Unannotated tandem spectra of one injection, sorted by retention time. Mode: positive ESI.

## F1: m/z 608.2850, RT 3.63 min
masses: [608.2799, 203.1417, 230.0802, 590.2745, 221.1533, 307.1554, 606.2784, 115.0758, 136.0732, 212.0687, 215.1402, 468.1398, 204.1432, 229.1191, 222.1573, 287.1360, 315.1542, 129.1023, 159.1131, 588.2599, 605.3282, 304.0920]
heights: [100, 49, 23, 20, 20, 19, 18, 14, 12, 10, 10, 9, 8, 8, 8, 8, 7, 7, 7, 7, 6, 6]

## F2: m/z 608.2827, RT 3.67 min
masses: [608.2799, 606.2647, 230.0802, 203.1411, 591.2633, 212.0688, 606.3419, 590.2722, 307.1477, 468.1351, 315.1616, 589.2833, 136.0763, 231.0849, 180.0639, 263.1605, 201.1273, 249.1216, 450.1253, 120.0792, 217.1130, 221.1477]
heights: [100, 39, 31, 27, 18, 15, 12, 12, 10, 9, 9, 8, 8, 8, 8, 8, 7, 7, 7, 7, 7, 6]

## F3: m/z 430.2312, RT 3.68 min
masses: [273.1209, 255.1109, 274.1239, 256.1143, 227.1163]
heights: [100, 33, 16, 7, 4]

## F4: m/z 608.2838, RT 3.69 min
masses: [608.2800, 230.0782, 606.2635, 605.3386, 590.2697, 468.1357, 606.3411, 215.1400, 212.0703, 315.1595, 331.1228, 136.0721, 180.1044, 197.1259, 313.1250, 299.1064, 301.0818, 326.1193, 143.1160, 588.2596, 201.1249, 157.1304]
heights: [100, 21, 19, 19, 15, 13, 13, 11, 9, 9, 8, 6, 6, 6, 5, 5, 5, 4, 4, 4, 4, 4]

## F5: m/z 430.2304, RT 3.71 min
masses: [273.1206, 255.1101, 274.1235, 256.1136, 227.1159]
heights: [100, 33, 16, 5, 4]

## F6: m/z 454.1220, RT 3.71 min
masses: [436.1115, 418.1015, 419.1042, 454.1218, 437.1142, 390.1069, 364.0906, 400.0912, 362.1133, 401.0979, 283.0696, 336.0953, 268.0694, 439.1488, 408.1168, 421.1345, 301.0746, 391.1107, 420.1069, 256.0691, 374.1138, 388.0887]
heights: [100, 97, 27, 23, 23, 14, 8, 6, 5, 5, 5, 5, 5, 4, 4, 4, 4, 4, 4, 4, 4, 4]

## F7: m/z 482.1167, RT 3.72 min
masses: [166.0488, 426.0681, 148.0379, 444.0765, 337.0764, 370.0797, 446.0935, 180.1015, 398.0719, 120.0843, 189.0867, 400.0941, 464.1080, 129.1022, 317.0711, 156.0775, 462.0740, 190.1212, 416.0898, 427.0616, 339.0810, 463.1091]
heights: [100, 34, 34, 31, 16, 9, 8, 8, 7, 7, 7, 6, 6, 6, 6, 6, 6, 6, 6, 6, 6, 6]

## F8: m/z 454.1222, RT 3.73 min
masses: [418.0999, 436.1111, 437.1135, 419.1027, 454.1190, 390.1048, 364.0890, 400.0903, 362.1107, 336.0941, 283.0682, 408.1150, 331.0652, 268.0685, 334.1168, 284.0754, 438.1165, 329.0573, 256.0687, 303.0711, 344.0971, 401.0923]
heights: [100, 92, 24, 22, 17, 10, 9, 7, 6, 5, 4, 4, 4, 4, 4, 4, 4, 3, 3, 3, 3, 3]

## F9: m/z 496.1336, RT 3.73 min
masses: [180.0646, 299.0637, 317.0748, 162.0515, 281.0500, 300.0685, 181.0687, 136.0388, 480.1247, 136.0739, 318.0825, 197.1324, 430.0995, 235.1482, 134.0588, 224.0957, 120.0834, 124.0731, 330.1188, 178.0481, 243.1349, 169.1000]
heights: [100, 51, 35, 26, 9, 8, 7, 7, 6, 6, 6, 5, 5, 5, 4, 4, 4, 4, 3, 3, 3, 3]

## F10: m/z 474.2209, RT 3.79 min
masses: [317.1102, 299.1002, 318.1136, 300.1035, 281.0904, 319.1167, 459.1759]
heights: [100, 86, 19, 16, 7, 2, 2]

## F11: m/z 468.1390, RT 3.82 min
masses: [432.1189, 450.1282, 468.1401, 451.1292, 433.1223, 414.1056, 317.1059, 273.0863, 452.1307, 297.0855, 378.1073, 377.0728, 399.0818, 434.1258, 393.0919, 269.0902, 415.1090, 393.0706, 225.0384, 375.0846, 404.1166, 429.0888]
heights: [100, 100, 40, 21, 19, 18, 8, 8, 8, 8, 7, 7, 6, 6, 6, 5, 5, 5, 5, 5, 5, 5]

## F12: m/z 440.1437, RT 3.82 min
masses: [405.1064, 387.0961, 359.1005, 377.1101, 422.1305, 297.0482, 404.1187, 406.1134, 388.0974, 440.1436, 361.1152, 378.1118, 360.1029, 279.0406, 376.1255, 180.0987, 331.1050, 402.0745, 423.1324, 377.0735, 389.1031, 315.0577]
heights: [100, 81, 54, 45, 40, 28, 22, 20, 18, 14, 13, 11, 9, 8, 8, 7, 6, 6, 6, 6, 6, 5]

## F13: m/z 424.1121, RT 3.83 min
masses: [388.0905, 406.0990, 389.0930, 407.1017, 334.0775, 360.0921, 424.1113, 332.1045, 352.0933, 306.0848, 276.1125, 304.1082, 378.1074, 225.0700, 180.0993, 345.0828, 206.0817, 262.1020, 344.0951, 361.0962, 213.0603, 129.1023]
heights: [100, 72, 29, 21, 17, 13, 9, 8, 8, 7, 7, 7, 7, 6, 6, 5, 5, 5, 4, 4, 4, 4]

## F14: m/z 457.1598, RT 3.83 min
masses: [317.1106, 299.1022, 421.1392, 439.1529, 403.1290, 180.1008, 164.0730, 436.0995, 199.1799, 137.0630, 400.0669, 419.0724, 138.0922, 423.1515, 110.0722, 185.0993, 332.0974, 139.0878, 86.0989, 300.1088, 335.0903, 373.0676]
heights: [100, 73, 37, 33, 27, 20, 19, 18, 15, 15, 15, 13, 13, 13, 13, 12, 12, 11, 11, 11, 11, 10]

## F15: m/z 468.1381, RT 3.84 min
masses: [432.1172, 450.1276, 468.1368, 451.1310, 433.1216, 414.1044, 377.0722, 404.1256, 297.0852, 378.1046, 386.1169, 273.0843, 329.0667, 415.1060, 120.0792, 346.0812, 224.0340, 180.1025, 375.0815, 434.1244, 452.1364, 388.1358]
heights: [100, 98, 32, 26, 21, 15, 9, 9, 7, 6, 6, 6, 5, 5, 5, 5, 5, 5, 5, 5, 5, 4]

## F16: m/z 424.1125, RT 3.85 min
masses: [388.0905, 406.0994, 424.1141, 389.0938, 334.0797, 332.0963, 180.0989, 276.1086, 304.1098, 262.0951, 390.1008, 407.1020, 151.0393, 306.0802, 344.1048, 352.0862, 345.0908, 360.0957, 243.0772, 335.0804, 301.0565, 268.0688]
heights: [100, 58, 20, 17, 16, 12, 11, 11, 10, 9, 8, 8, 7, 6, 6, 6, 5, 4, 4, 4, 4, 4]

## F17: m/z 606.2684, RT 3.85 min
masses: [606.2675, 230.0809, 590.2741, 588.2576, 212.0726, 589.2648, 215.1377, 591.2721, 180.0986, 213.0733, 231.0861, 229.0678, 136.0742, 184.0716, 229.1542, 225.0739, 177.1117, 481.2286, 592.2674, 197.1300, 201.1345, 166.0523]
heights: [100, 37, 21, 20, 16, 7, 6, 6, 5, 4, 4, 3, 3, 3, 2, 2, 2, 2, 2, 1, 1, 1]

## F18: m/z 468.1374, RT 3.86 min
masses: [450.1269, 432.1158, 468.1379, 433.1198, 451.1299, 414.1081, 404.1210, 378.1059, 393.0898, 297.0838, 298.0899, 377.0764, 375.0779, 395.0861, 273.0854, 417.0904, 301.0822, 452.1368, 405.1260, 224.0328, 388.0897, 434.1202]
heights: [100, 96, 25, 24, 23, 15, 10, 7, 6, 5, 5, 5, 4, 4, 4, 4, 4, 4, 4, 4, 3, 3]

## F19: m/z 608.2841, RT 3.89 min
masses: [608.2828, 230.0799, 590.2695, 212.0680, 606.2741, 591.2836, 180.1010, 215.1442, 213.0706, 166.0511, 154.0468, 136.0749, 86.0988, 588.2415, 110.0715, 181.0967, 186.0962, 317.0959, 171.1120, 231.0873, 185.1615, 301.1682]
heights: [100, 17, 16, 9, 6, 4, 3, 3, 3, 3, 2, 2, 2, 2, 1, 1, 1, 1, 1, 1, 1, 1]

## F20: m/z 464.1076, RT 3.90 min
masses: [428.0868, 446.0957, 429.0876, 447.1055, 450.1236, 432.1201, 180.1022, 430.0986, 448.0984, 166.0843, 182.0811, 110.0704, 464.1032, 353.0783, 400.0865, 410.0717, 120.0785, 414.1137, 357.0498, 169.1009, 255.0814, 298.0894]
heights: [100, 56, 25, 19, 12, 9, 6, 5, 4, 4, 4, 3, 3, 3, 3, 3, 3, 3, 3, 3, 3, 3]

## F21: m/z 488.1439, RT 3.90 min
masses: [351.0956, 488.1439, 470.1311, 333.0844, 352.0983, 162.0538, 471.1345, 307.1044, 148.0358, 283.0678, 334.0917, 289.0960, 315.0737, 180.1002, 231.1525, 215.1384, 306.1050, 118.0662, 353.0921, 120.0789, 196.0998, 345.1829]
heights: [100, 68, 44, 30, 22, 16, 13, 10, 9, 7, 6, 6, 4, 4, 4, 4, 4, 4, 3, 3, 3, 3]

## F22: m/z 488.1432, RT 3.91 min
masses: [351.0951, 488.1415, 470.1311, 352.0983, 333.0859, 471.1328, 307.1075, 162.0546, 148.0400, 334.0904, 283.0687, 180.1015, 323.1001, 118.0677, 289.0935, 231.1506, 136.0766, 472.1369, 206.0752, 308.1061, 473.1595, 309.0872]
heights: [100, 59, 52, 30, 28, 15, 12, 11, 9, 8, 8, 6, 6, 5, 5, 4, 4, 3, 3, 3, 3, 3]

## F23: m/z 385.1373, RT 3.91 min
masses: [349.1161, 367.1268, 368.1296, 350.1177, 265.0616, 305.1266, 323.1309, 321.1198, 180.1028, 183.1495, 205.1283, 351.1235, 279.0335, 324.1414, 283.0744, 237.0671, 209.0752, 177.0560, 306.1290, 212.0698]
heights: [100, 63, 18, 16, 12, 9, 8, 7, 7, 6, 5, 4, 4, 4, 4, 4, 3, 3, 3, 2]

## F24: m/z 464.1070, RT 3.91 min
masses: [428.0868, 446.0968, 429.0841, 447.0944, 180.1021, 432.1187, 119.0890, 450.1306, 403.0513, 169.0562, 181.0990, 156.0739, 462.1536, 86.0975, 314.0464, 297.1525, 430.1031, 130.0645, 271.1557, 400.0986, 230.1048, 381.0813]
heights: [100, 75, 19, 15, 14, 13, 7, 5, 5, 5, 5, 5, 5, 4, 4, 4, 4, 4, 4, 4, 4, 4]

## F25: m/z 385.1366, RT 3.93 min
masses: [349.1155, 367.1259, 350.1215, 305.1260, 368.1284, 265.0595, 323.1346, 321.1235, 293.1241, 339.1290, 237.0692, 279.0359, 351.1252, 180.1008, 385.1356, 183.1478, 278.0629, 306.1324, 156.1373, 263.0750, 267.0743, 283.0699]
heights: [100, 71, 20, 18, 17, 13, 10, 7, 6, 6, 4, 4, 3, 3, 3, 3, 3, 3, 3, 3, 2, 2]

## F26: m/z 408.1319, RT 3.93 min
masses: [390.1216, 362.0895, 281.1021, 374.0751, 327.1452, 283.1146, 282.1055, 299.1106, 392.0793, 309.1358, 391.1267, 297.0934, 166.0475, 239.0490, 182.0887, 392.1165, 180.1036, 408.1291, 318.0901, 211.1052, 201.1197, 180.0737]
heights: [100, 71, 50, 37, 37, 31, 26, 25, 24, 21, 18, 16, 14, 14, 14, 14, 13, 13, 13, 12, 11, 11]

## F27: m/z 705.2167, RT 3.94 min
masses: [524.1447, 470.1338, 705.2144, 471.1343, 525.1431, 542.1636, 526.1525, 522.1658, 136.0775, 472.1337, 180.0993, 155.0769, 174.0834, 514.1681, 543.1578, 243.1286, 201.0897, 523.1582, 472.2424, 703.3219, 410.1102, 185.1250]
heights: [100, 99, 77, 33, 25, 22, 13, 9, 7, 7, 6, 6, 5, 5, 5, 5, 5, 4, 4, 4, 4, 4]

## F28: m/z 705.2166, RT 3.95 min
masses: [470.1302, 524.1421, 705.2157, 471.1316, 525.1437, 542.1508, 522.1663, 523.1621, 180.1036, 514.1511, 543.1591, 472.1572, 507.1415, 247.0751, 229.1150, 202.0846, 173.1277, 277.1061, 110.0686, 472.1238, 568.1604, 166.0858]
heights: [100, 60, 37, 25, 16, 11, 10, 6, 6, 4, 4, 4, 3, 3, 3, 3, 3, 3, 3, 3, 3, 3]

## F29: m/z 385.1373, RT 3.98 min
masses: [349.1153, 367.1261, 350.1164, 368.1285, 305.1237, 265.0583, 321.1203, 323.1354, 283.0701, 339.1345, 306.1294, 293.1242, 278.0660, 279.0367, 351.1230]
heights: [100, 69, 21, 17, 16, 12, 7, 6, 4, 4, 3, 3, 3, 2, 2]

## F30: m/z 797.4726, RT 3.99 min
masses: [472.2385, 340.1862, 213.1591, 227.1025, 473.2424, 797.4833, 246.1439, 180.0993, 455.2034, 341.1878, 585.3158, 305.1850, 346.1902, 345.1824, 199.1017, 301.0659, 130.0490, 214.1275, 212.1019, 229.1501, 253.0613, 303.1609]
heights: [100, 25, 24, 22, 18, 17, 13, 10, 9, 8, 8, 7, 7, 7, 6, 6, 6, 6, 6, 5, 5, 5]

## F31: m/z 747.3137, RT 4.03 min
masses: [747.3096, 729.3210, 180.1035, 730.3104, 712.2932, 731.3107, 305.1945, 137.0573, 395.1385, 622.2667, 711.2994, 567.2650, 237.1828, 606.2242, 243.1555, 694.2819, 385.1550, 315.1787, 132.1063, 129.1012, 301.1136, 343.1376]
heights: [100, 24, 18, 17, 9, 9, 7, 7, 7, 6, 6, 6, 6, 6, 5, 5, 5, 5, 5, 5, 5, 5]

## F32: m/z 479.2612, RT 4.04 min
masses: [442.1033, 460.1120, 443.1011, 461.1210, 180.1004, 464.1403, 444.1140, 120.0781, 462.1132, 424.0855, 446.1530, 385.0405, 414.1035, 428.1246, 225.1278, 161.0972, 244.0969, 446.1160, 201.1281, 261.1428, 407.2154, 173.1307]
heights: [100, 73, 39, 34, 18, 12, 10, 7, 6, 6, 6, 5, 5, 5, 5, 5, 4, 4, 4, 4, 4, 3]

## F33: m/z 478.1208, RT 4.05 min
masses: [442.1021, 460.1141, 443.1057, 461.1144, 180.1043, 424.0938, 444.1125, 233.0765, 211.1476, 173.0972, 110.0717, 145.0983, 133.0989, 120.0782, 385.0417, 462.1199, 171.1116, 197.1325, 205.0952, 414.1081, 386.0494, 229.1499]
heights: [100, 57, 22, 17, 8, 7, 6, 4, 4, 4, 3, 3, 3, 3, 3, 3, 3, 3, 2, 2, 2, 2]

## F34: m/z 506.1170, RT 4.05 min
masses: [488.1067, 470.0948, 452.0868, 489.1127, 180.1003, 471.0963, 506.1187, 120.0812, 453.0886, 136.0769, 122.0646, 490.1242, 201.1241, 133.0994, 196.0914, 126.0891, 301.1376, 110.0678, 300.1137, 305.1775, 275.1663, 184.1302]
heights: [100, 81, 31, 29, 26, 25, 23, 12, 9, 7, 6, 6, 6, 6, 5, 5, 5, 5, 5, 5, 4, 4]

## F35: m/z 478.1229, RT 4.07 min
masses: [442.1014, 460.1104, 443.1057, 461.1179, 180.1031, 110.0701, 149.0601, 136.0741, 237.1276, 133.0999, 444.1026, 213.1246, 317.1077, 148.0751, 291.1705, 182.0751, 321.1532, 143.0850, 164.0355, 297.1444, 425.0876, 463.1370]
heights: [100, 61, 23, 17, 13, 7, 6, 6, 4, 4, 4, 4, 3, 3, 3, 3, 3, 3, 3, 3, 3, 3]

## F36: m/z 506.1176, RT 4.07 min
masses: [488.1055, 470.0931, 506.1117, 452.0876, 489.1075, 180.1018, 471.0988, 189.1240, 503.2684, 194.0944, 177.0189, 233.0780, 287.1830, 472.1207, 86.0979, 181.0970, 179.0760, 138.0678, 303.1625, 236.0923, 97.0669, 219.1624]
heights: [100, 76, 29, 24, 19, 15, 11, 7, 6, 6, 5, 5, 5, 5, 5, 5, 4, 4, 4, 4, 4, 4]

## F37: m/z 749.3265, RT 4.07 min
masses: [749.3235, 747.3132, 731.3075, 732.3214, 729.2854, 180.1022, 713.3054, 129.1030, 714.3069, 730.3094, 486.2130, 228.1319, 709.1581, 731.3664, 303.1796, 285.0927, 305.1830, 446.1551, 516.2230, 227.1016, 144.0614, 241.0869]
heights: [100, 22, 19, 10, 9, 8, 8, 8, 8, 8, 8, 7, 7, 7, 6, 6, 6, 6, 6, 6, 5, 5]

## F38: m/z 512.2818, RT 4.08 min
masses: [180.1009, 181.1019, 144.0677, 271.1361, 313.1336, 389.2086, 164.0344, 235.1432, 202.0519, 413.2344, 399.2172, 136.0759, 211.1110, 161.0952, 270.1039, 136.0408, 225.1283, 214.0697, 185.1274, 272.1647, 317.1318, 232.1460]
heights: [100, 25, 17, 16, 16, 15, 13, 12, 12, 11, 10, 10, 9, 9, 9, 9, 8, 8, 8, 8, 8, 8]

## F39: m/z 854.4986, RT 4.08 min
masses: [472.2390, 270.1803, 854.4990, 340.1938, 473.2509, 180.1067, 301.1526, 693.3577, 353.1006, 213.1628, 328.1460, 852.3607, 244.1288, 116.0753, 245.1373, 722.4503, 186.0878, 277.0602, 576.2207, 615.6138, 378.1381, 230.1596]
heights: [100, 27, 12, 11, 11, 10, 9, 9, 8, 8, 8, 7, 7, 7, 7, 7, 7, 6, 6, 6, 6, 6]

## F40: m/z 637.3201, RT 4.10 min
masses: [344.1704, 343.1632, 637.3146, 512.2352, 180.1005, 345.1696, 469.2475, 470.2526, 635.3257, 467.2410, 511.2171, 513.2377, 154.0490, 619.2845, 271.1371, 303.1659, 468.2495, 195.0852, 307.1728, 102.0529, 308.2018, 510.2160]
heights: [100, 70, 41, 29, 24, 20, 11, 9, 8, 7, 7, 7, 7, 7, 5, 5, 5, 5, 5, 5, 5, 5]

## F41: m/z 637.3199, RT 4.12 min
masses: [344.1708, 343.1644, 180.1002, 637.3276, 345.1736, 469.2572, 512.2358, 303.1680, 513.2377, 317.1086, 470.2558, 346.1788, 468.2394, 304.1731, 126.0895, 259.1080, 261.0964, 635.3016, 136.0720, 509.3224, 305.1843, 213.0827]
heights: [100, 57, 38, 32, 20, 15, 13, 11, 8, 6, 6, 5, 5, 5, 4, 4, 4, 4, 3, 3, 3, 3]

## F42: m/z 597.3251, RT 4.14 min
masses: [180.1007, 275.1385, 293.1514, 181.1034, 305.1872, 434.2267, 215.1344, 166.0866, 309.1415, 136.0747, 201.1210, 220.0989, 402.1967, 452.1503, 595.3373, 126.0882, 475.2304, 265.1127, 453.1556, 276.1367]
heights: [100, 20, 19, 11, 6, 6, 4, 3, 3, 3, 3, 3, 2, 2, 2, 2, 2, 2, 2, 2]

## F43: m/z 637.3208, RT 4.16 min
masses: [344.1703, 343.1628, 637.3177, 345.1721, 180.1010, 469.2569, 512.2350, 470.2578, 513.2384, 468.2468, 319.1229]
heights: [100, 35, 22, 17, 15, 14, 12, 7, 5, 3, 2]

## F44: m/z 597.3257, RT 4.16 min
masses: [180.0998, 275.1342, 293.1508, 181.1061, 305.1839, 597.3345, 276.1384, 434.2105, 294.1500, 137.0759, 215.1305, 124.0803, 317.1096, 116.0732, 267.1569, 185.1293, 227.1748, 521.2171]
heights: [100, 33, 14, 12, 10, 7, 6, 4, 3, 3, 3, 2, 2, 2, 2, 2, 2, 2]

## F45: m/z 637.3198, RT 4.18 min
masses: [344.1684, 180.0981, 637.3167, 343.1609, 469.2523, 512.2333, 345.1716, 319.1248, 456.2070, 337.1365, 470.2565, 181.1038, 513.2355, 305.1833, 346.1736, 285.1574, 136.0735, 263.0943, 317.1115, 396.2216, 320.1147]
heights: [100, 65, 36, 32, 24, 19, 16, 8, 6, 6, 5, 5, 5, 5, 4, 3, 3, 3, 3, 2, 2]

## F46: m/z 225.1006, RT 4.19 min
masses: [154.0590, 166.0972, 194.0885, 195.0862, 155.0663, 173.0706, 136.0503, 145.0337, 153.0474, 154.0066, 142.0070, 123.0760, 214.0882, 219.0879, 185.0672, 109.0599, 107.0525, 203.0622, 132.0627, 151.1051]
heights: [100, 95, 77, 75, 71, 70, 63, 52, 52, 52, 47, 46, 46, 45, 43, 43, 39, 39, 39, 38]

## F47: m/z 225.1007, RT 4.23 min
masses: [166.0951, 154.0588, 211.0874, 186.0659, 196.0816, 184.1043, 199.0733, 212.0853, 201.0769, 172.0482, 158.0710, 136.0491, 213.0779, 193.0718, 214.0636]
heights: [100, 92, 54, 51, 43, 43, 40, 36, 35, 34, 32, 31, 26, 20, 20]

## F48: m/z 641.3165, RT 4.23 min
masses: [180.1009, 319.1283, 337.1383, 181.1039, 462.1292, 305.1832, 641.3177, 320.1309, 321.1311, 338.1477, 321.1766, 293.1866, 623.3107, 306.1917, 303.1690, 339.1438]
heights: [100, 18, 13, 11, 11, 9, 9, 4, 3, 3, 2, 2, 2, 2, 2, 2]

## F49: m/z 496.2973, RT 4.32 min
masses: [184.0716, 175.0741, 259.0935, 265.0807, 244.0941, 398.3396, 291.0655, 445.2560, 201.0561, 160.0506, 137.0560, 237.0891, 260.0975, 86.0965, 180.0988, 323.0875, 185.0760, 104.1076, 219.0629, 383.2168, 401.2257, 201.1315]
heights: [100, 39, 31, 17, 14, 10, 9, 9, 8, 8, 7, 7, 7, 7, 6, 6, 6, 6, 6, 6, 6, 5]

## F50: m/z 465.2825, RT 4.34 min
masses: [251.1785, 157.1003, 185.1311, 177.1272, 171.1152, 133.1003, 173.1310, 145.1008, 183.1152, 225.1257, 219.1371, 215.1057, 161.0955, 255.1374, 231.1383, 119.0854, 229.1178, 201.1272, 245.1531, 311.1976, 127.0750, 159.1176]
heights: [100, 98, 92, 86, 82, 81, 76, 71, 70, 69, 68, 61, 58, 56, 55, 53, 53, 52, 51, 50, 50, 49]

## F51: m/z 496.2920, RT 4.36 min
masses: [184.0710, 398.3434, 175.0748, 383.2172, 325.1783, 445.2567, 259.0949, 443.2417, 399.3411, 201.0513, 180.1040, 183.1149, 401.2265, 307.1670, 219.1344, 416.3416, 217.1154, 365.2043, 297.1157, 189.1263, 337.2141, 355.2234]
heights: [100, 68, 32, 27, 27, 26, 23, 23, 20, 20, 20, 20, 18, 17, 16, 16, 16, 16, 16, 15, 15, 15]

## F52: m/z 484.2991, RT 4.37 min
masses: [191.1045, 233.1530, 411.2515, 133.1009, 227.1424, 171.1152, 309.1837, 307.1653, 173.0927, 185.1315, 243.1364, 239.1402, 145.1007, 187.1091, 159.1159, 265.1561, 245.1510, 187.1471, 351.2245, 199.1457, 173.1296, 369.2393]
heights: [100, 95, 83, 83, 82, 79, 79, 72, 72, 71, 70, 68, 65, 64, 60, 57, 56, 56, 55, 51, 51, 50]

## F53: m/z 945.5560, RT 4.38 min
masses: [447.2717, 429.2616, 445.2559, 411.2498, 461.2547, 465.2827, 448.2754, 481.2783, 463.2634, 430.2649, 427.2478, 462.2536, 443.2413, 415.2792, 449.2812, 466.2840, 479.2658, 446.2602, 375.2515, 387.2522, 369.2418, 383.2579]
heights: [100, 50, 50, 35, 31, 25, 24, 18, 15, 11, 11, 10, 9, 8, 8, 8, 7, 7, 7, 7, 7, 6]

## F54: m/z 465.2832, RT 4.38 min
masses: [159.1163, 173.1317, 185.1307, 171.1165, 219.1374, 183.1156, 177.1272, 145.1010, 147.1159, 169.1003, 133.1019, 157.0999, 187.1483, 161.0959, 211.1120, 211.1477, 213.1261, 231.1357, 173.0948, 213.1650, 359.2548, 199.1109]
heights: [100, 74, 70, 65, 63, 60, 56, 56, 53, 52, 49, 49, 49, 48, 46, 44, 43, 42, 42, 40, 40, 40]

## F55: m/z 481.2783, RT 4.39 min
masses: [315.2343, 159.1170, 171.1166, 173.1324, 187.1489, 233.1543, 309.1872, 243.1386, 227.1432, 145.1026, 191.1064, 133.1014, 197.1331, 183.1178, 245.1545, 161.1324, 385.2376, 241.1582, 217.1232, 185.1330, 257.1537, 157.1015]
heights: [100, 96, 87, 85, 83, 79, 77, 73, 71, 66, 63, 62, 60, 60, 58, 58, 58, 57, 56, 56, 55, 54]

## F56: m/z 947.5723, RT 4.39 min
masses: [447.2721, 429.2623, 411.2514, 481.2769, 448.2764, 445.2556, 433.2926, 465.2820, 415.2807, 430.2662, 375.2503, 482.2849, 412.2541, 483.2914, 387.2168, 397.2730, 387.2492, 369.2066, 315.2308, 393.2416, 469.3137, 449.2811]
heights: [100, 46, 31, 30, 25, 20, 18, 17, 16, 15, 14, 11, 11, 9, 9, 9, 8, 7, 7, 6, 6, 6]

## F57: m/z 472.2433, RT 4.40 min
masses: [180.1006, 181.1037, 345.1774, 168.0645, 347.1534, 303.1670, 159.1150, 133.1013, 233.1517, 147.1140, 346.1748, 227.1781, 126.0897, 166.0871, 470.2654, 173.1286, 177.0882, 228.1818, 245.1481, 231.1404]
heights: [100, 14, 13, 11, 10, 7, 4, 4, 3, 3, 3, 3, 3, 2, 2, 2, 2, 2, 2, 2]

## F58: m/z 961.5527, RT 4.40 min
masses: [481.2763, 447.2707, 429.2605, 375.2512, 445.2547, 411.2511, 482.2805, 461.2497, 387.2153, 465.2807, 315.2289, 483.2886, 405.2262, 427.2466, 369.2036, 430.2632, 463.2644, 446.2575, 387.2441, 448.2740, 376.2535, 412.2541]
heights: [100, 57, 56, 40, 39, 38, 27, 25, 19, 19, 17, 16, 16, 15, 14, 14, 12, 11, 10, 10, 9, 9]

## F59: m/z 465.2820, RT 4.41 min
masses: [183.1149, 157.1001, 219.1362, 145.1002, 171.1142, 177.1262, 185.1327, 173.1299, 159.1146, 191.1054, 359.2540, 369.2419, 213.1261, 211.1431, 243.1371, 239.1761, 429.2619, 225.1602, 199.1108, 231.1380, 133.1003, 143.0844]
heights: [100, 93, 91, 82, 81, 74, 67, 62, 58, 58, 56, 55, 54, 53, 53, 52, 51, 51, 50, 48, 46, 46]

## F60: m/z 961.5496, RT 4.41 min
masses: [481.2756, 375.2496, 445.2551, 429.2595, 447.2701, 482.2798, 411.2486, 387.2129, 315.2292, 405.2239, 463.2648, 427.2433, 369.2026, 403.2437, 461.2486, 483.2870, 446.2582, 465.2807, 376.2529, 385.2338, 357.2386, 327.1918]
heights: [100, 37, 37, 33, 31, 28, 23, 19, 16, 15, 14, 13, 12, 12, 12, 11, 10, 10, 10, 10, 7, 7]

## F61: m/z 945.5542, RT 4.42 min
masses: [447.2720, 481.2778, 429.2604, 448.2739, 375.2505, 445.2562, 411.2495, 465.2820, 482.2797, 387.2133, 405.2262, 430.2637, 427.2428, 315.2292, 403.2453, 463.2657, 461.2505, 446.2581, 387.2509, 376.2517, 415.2802, 412.2545]
heights: [100, 53, 29, 23, 21, 20, 18, 17, 15, 9, 8, 7, 7, 7, 7, 7, 7, 6, 6, 6, 6, 6]

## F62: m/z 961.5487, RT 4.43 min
masses: [481.2752, 375.2486, 445.2541, 482.2785, 387.2119, 405.2230, 315.2279, 463.2640, 427.2434, 446.2566, 376.2515, 369.2017, 403.2444, 385.2320, 429.2585, 447.2671, 357.2369, 409.2327, 483.2833, 327.1917, 388.2146, 345.2023]
heights: [100, 37, 32, 27, 19, 14, 14, 13, 12, 10, 10, 9, 9, 9, 7, 7, 7, 6, 5, 5, 4, 4]

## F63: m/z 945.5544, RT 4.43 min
masses: [447.2682, 481.2764, 467.2949, 375.2488, 445.2552, 482.2783, 448.2715, 387.2130, 361.2711, 315.2271, 465.2780, 427.2445, 405.2213, 463.2630, 446.2589, 429.2593, 403.2445, 431.2746, 369.2028, 385.2318, 411.2480, 327.1915]
heights: [100, 97, 39, 38, 33, 28, 26, 19, 18, 16, 15, 14, 13, 13, 12, 12, 11, 10, 10, 10, 9, 9]

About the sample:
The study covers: Homo sapiens, Bacteria
MS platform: Orbitrap Fusion
Preparation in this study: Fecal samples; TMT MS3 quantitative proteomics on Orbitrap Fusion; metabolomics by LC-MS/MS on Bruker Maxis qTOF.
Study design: Fecal samples from patients with ulcerative colitis of varying endoscopic severity were profiled by metabolomics and TMT metaproteomics. The design compares severity groups (UC 1 to 5) based on clinical endoscopic scores.
Data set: UC Severity Multiomics MSV000082094
